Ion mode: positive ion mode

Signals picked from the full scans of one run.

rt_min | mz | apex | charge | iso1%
3.60 | 130.010 | 1.6e1 | - | -
3.61 | 389.006 | 5.1e0 | - | -
3.62 | 613.153 | 8.5e1 | - | -
3.63 | 129.033 | 1.2e1 | - | -
3.64 | 202.948 | 1.2e1 | - | -
3.64 | 169.976 | 1.2e1 | - | -
3.66 | 128.958 | 4.2e1 | - | -
3.66 | 114.966 | 8.7e0 | - | -
3.67 | 111.022 | 6.9e1 | - | -
3.67 | 141.965 | 5.7e1 | - | -
3.67 | 130.022 | 7.1e0 | - | -
3.68 | 186.950 | 4.0e1 | - | -
3.68 | 165.054 | 6.1e0 | - | -
3.69 | 113.966 | 4.7e1 | - | -
3.69 | 112.975 | 5.1e0 | - | -
3.72 | 583.172 | 1.4e1 | - | -
3.72 | 147.052 | 1.2e1 | - | -
3.72 | 199.989 | 6.1e0 | - | -
3.72 | 131.980 | 5.1e0 | - | -
3.73 | 130.969 | 6.9e1 | - | -
3.75 | 111.025 | 5.7e1 | - | -
3.75 | 157.998 | 2.9e1 | - | -
3.79 | 689.092 | 1.0e1 | - | -
3.80 | 681.085 | 7.9e1 | - | -
3.80 | 605.130 | 4.4e1 | - | -
3.80 | 1764.255 | 2.1e1 | - | -
3.80 | 139.024 | 1.8e1 | - | -
3.81 | 676.087 | 2.2e1 | - | -
3.81 | 607.134 | 1.8e1 | - | -
3.81 | 157.046 | 6.1e0 | - | -
3.81 | 318.016 | 8.0e0 | - | -
3.84 | 114.969 | 1.1e1 | - | -
3.85 | 143.965 | 1.4e1 | - | -
3.86 | 156.967 | 1.5e1 | - | -
3.91 | 141.961 | 5.7e1 | - | -
3.91 | 169.980 | 1.6e1 | - | -
3.92 | 623.116 | 1.0e1 | - | -
3.97 | 111.022 | 6.5e1 | - | -
4.03 | 156.964 | 1.2e1 | - | -
4.03 | 130.967 | 6.0e1 | - | -
4.03 | 128.959 | 3.6e1 | - | -
4.08 | 958.136 | 5.8e1 | - | -
4.10 | 128.955 | 2.7e1 | - | -
4.15 | 159.959 | 1.2e1 | - | -
4.15 | 958.139 | 9.5e0 | - | -
4.16 | 900.604 | 1.2e1 | - | -
4.18 | 110.019 | 2.0e1 | - | -
4.19 | 100.520 | 7.1e0 | - | -
4.19 | 112.519 | 5.5e0 | - | -
4.19 | 145.938 | 1.2e1 | - | -
4.19 | 112.963 | 9.8e0 | - | -
4.24 | 130.971 | 7.3e1 | - | -
4.25 | 128.951 | 3.4e1 | - | -
4.27 | 594.156 | 1.6e1 | - | -
4.27 | 117.955 | 8.1e0 | - | -
4.28 | 365.083 | 5.6e1 | - | -
4.30 | 187.980 | 4.1e0 | - | -
4.31 | 102.028 | 1.4e1 | - | -
4.35 | 111.517 | 1.2e1 | - | -
4.36 | 171.991 | 1.3e1 | - | -
4.36 | 113.966 | 4.6e1 | - | -
4.36 | 169.990 | 1.4e1 | - | -
4.37 | 141.961 | 6.1e1 | - | -
4.37 | 139.022 | 1.5e1 | - | -
4.39 | 795.123 | 1.3e1 | - | -
4.39 | 365.121 | 1.1e1 | - | -
4.41 | 200.989 | 4.7e0 | - | -
4.41 | 755.154 | 2.1e1 | - | -
4.42 | 648.167 | 8.5e1 | - | -
4.42 | 786.316 | 3.9e1 | - | -
4.42 | 840.084 | 3.7e1 | - | -
4.42 | 184.993 | 1.4e1 | - | -
4.45 | 557.136 | 2.5e1 | - | -
4.46 | 112.018 | 3.3e1 | - | -
4.46 | 141.965 | 6.2e1 | - | -
4.49 | 159.980 | 1.8e1 | - | -
4.52 | 591.180 | 9.0e0 | - | -
4.52 | 653.135 | 7.3e1 | - | -
4.52 | 596.192 | 4.0e1 | - | -
4.53 | 129.037 | 7.3e0 | - | -
4.54 | 111.983 | 1.3e1 | - | -
4.54 | 100.507 | 1.3e1 | - | -
4.54 | 170.000 | 1.0e1 | - | -
4.54 | 208.945 | 8.1e0 | - | -
4.55 | 113.968 | 4.3e1 | - | -
4.57 | 594.260 | 1.1e1 | - | -
4.57 | 186.964 | 6.3e1 | - | -
4.57 | 141.962 | 5.4e1 | - | -
4.57 | 610.252 | 6.1e0 | - | -
4.57 | 157.034 | 6.1e0 | - | -
4.58 | 202.937 | 7.0e0 | - | -
4.59 | 201.017 | 8.1e0 | - | -
4.60 | 111.022 | 8.3e1 | - | -
4.60 | 110.014 | 1.7e1 | - | -
4.63 | 158.009 | 2.9e1 | - | -
4.63 | 143.961 | 1.3e1 | - | -
4.64 | 111.024 | 7.7e1 | - | -
4.64 | 193.100 | 2.0e1 | - | -
4.64 | 223.996 | 8.1e0 | - | -
4.65 | 137.056 | 8.1e0 | - | -
4.68 | 147.048 | 6.1e1 | - | -
4.68 | 128.956 | 3.2e1 | - | -
4.68 | 143.955 | 8.1e0 | - | -
4.68 | 141.961 | 5.3e1 | - | -
4.69 | 112.016 | 3.7e1 | - | -
4.69 | 313.140 | 1.0e1 | - | -
4.74 | 171.985 | 1.5e1 | - | -
4.74 | 111.980 | 1.2e1 | - | -
4.75 | 111.518 | 1.2e1 | - | -
4.75 | 100.508 | 1.2e1 | - | -
4.76 | 102.015 | 1.2e1 | - | -
4.77 | 578.180 | 1.0e1 | - | -
4.77 | 234.938 | 8.1e0 | - | -
4.78 | 145.923 | 9.1e0 | - | -
4.79 | 186.960 | 7.1e1 | - | -
4.79 | 110.020 | 3.4e1 | - | -
4.81 | 130.968 | 8.6e1 | - | -
4.81 | 593.261 | 7.1e0 | - | -
4.86 | 805.327 | 3.5e1 | - | -
4.86 | 147.048 | 2.9e1 | - | -
4.87 | 795.170 | 7.6e1 | - | -
4.87 | 413.077 | 6.3e1 | - | -
4.88 | 177.057 | 2.4e1 | - | -
4.89 | 819.213 | 9.1e0 | - | -
4.90 | 186.989 | 2.4e1 | - | -
4.91 | 141.966 | 4.6e1 | - | -
4.94 | 102.018 | 1.8e1 | - | -
4.95 | 182.197 | 3.9e1 | - | -
4.97 | 113.968 | 4.3e1 | - | -
4.98 | 671.196 | 7.4e1 | - | -
4.99 | 141.964 | 5.7e1 | - | -
5.00 | 112.018 | 3.6e1 | - | -
5.01 | 131.971 | 5.1e0 | - | -
5.04 | 371.199 | 4.2e1 | - | -
5.04 | 110.019 | 3.5e1 | - | -
5.05 | 655.250 | 2.5e1 | - | -
5.07 | 130.013 | 1.3e1 | - | -
5.07 | 157.040 | 6.1e0 | - | -
5.08 | 128.957 | 3.8e1 | - | -
5.09 | 140.000 | 9.1e0 | - | -
5.12 | 626.187 | 7.7e1 | - | -
5.12 | 110.021 | 3.1e1 | - | -
5.14 | 110.016 | 3.4e1 | - | -
5.14 | 157.997 | 3.0e1 | - | -
5.14 | 143.958 | 1.7e1 | - | -
5.17 | 100.509 | 1.3e1 | - | -
5.18 | 172.981 | 7.2e0 | - | -
5.18 | 102.025 | 1.9e1 | - | -
5.21 | 433.109 | 3.6e1 | - | -
5.21 | 143.963 | 1.3e1 | - | -
5.21 | 111.521 | 1.2e1 | - | -
5.22 | 143.046 | 7.1e0 | - | -
5.23 | 463.132 | 1.8e1 | - | -
5.26 | 141.960 | 5.2e1 | - | -
5.26 | 145.938 | 9.0e0 | - | -
5.27 | 128.947 | 1.9e1 | - | -
5.27 | 101.038 | 4.1e0 | - | -
5.28 | 130.002 | 1.0e1 | - | -
5.30 | 633.069 | 3.9e1 | - | -
5.30 | 111.983 | 1.3e1 | - | -
5.33 | 112.013 | 3.2e1 | - | -
5.33 | 182.983 | 2.5e1 | - | -
5.34 | 186.963 | 6.9e1 | - | -
5.34 | 845.221 | 3.7e1 | - | -
5.39 | 114.967 | 1.0e1 | - | -
5.40 | 112.020 | 3.9e1 | - | -
5.40 | 117.933 | 6.1e0 | - | -
5.40 | 836.346 | 1.2e1 | - | -
5.40 | 131.967 | 5.1e0 | - | -
5.42 | 171.993 | 2.9e1 | - | -
5.42 | 101.049 | 8.9e0 | - | -
5.43 | 113.968 | 4.6e1 | - | -
5.43 | 100.510 | 2.0e1 | - | -
5.43 | 684.175 | 1.0e1 | - | -
5.45 | 110.021 | 3.3e1 | - | -
5.45 | 234.948 | 1.1e1 | - | -
5.45 | 641.169 | 1.2e1 | - | -
5.46 | 143.967 | 1.4e1 | - | -
5.47 | 742.208 | 1.4e1 | - | -
5.48 | 143.957 | 1.3e1 | - | -
5.48 | 119.057 | 9.1e0 | - | -
5.49 | 128.959 | 3.7e1 | - | -
5.49 | 156.970 | 2.2e1 | - | -
5.49 | 681.174 | 8.6e0 | - | -
5.51 | 171.994 | 2.2e1 | - | -
5.52 | 100.512 | 1.8e1 | - | -
5.52 | 115.975 | 7.1e0 | - | -
5.52 | 141.009 | 3.4e0 | - | -
5.53 | 712.221 | 2.7e1 | - | -
5.53 | 117.936 | 4.5e0 | - | -
5.53 | 193.928 | 4.1e0 | - | -
5.55 | 110.022 | 2.9e1 | - | -
5.55 | 113.012 | 1.1e1 | - | -
5.57 | 172.008 | 2.2e1 | - | -
5.59 | 112.019 | 4.3e1 | - | -
5.60 | 111.521 | 1.2e1 | - | -
5.60 | 249.059 | 6.1e0 | - | -
5.61 | 110.019 | 3.4e1 | - | -
5.61 | 129.033 | 1.0e1 | - | -
5.63 | 112.015 | 4.2e1 | - | -
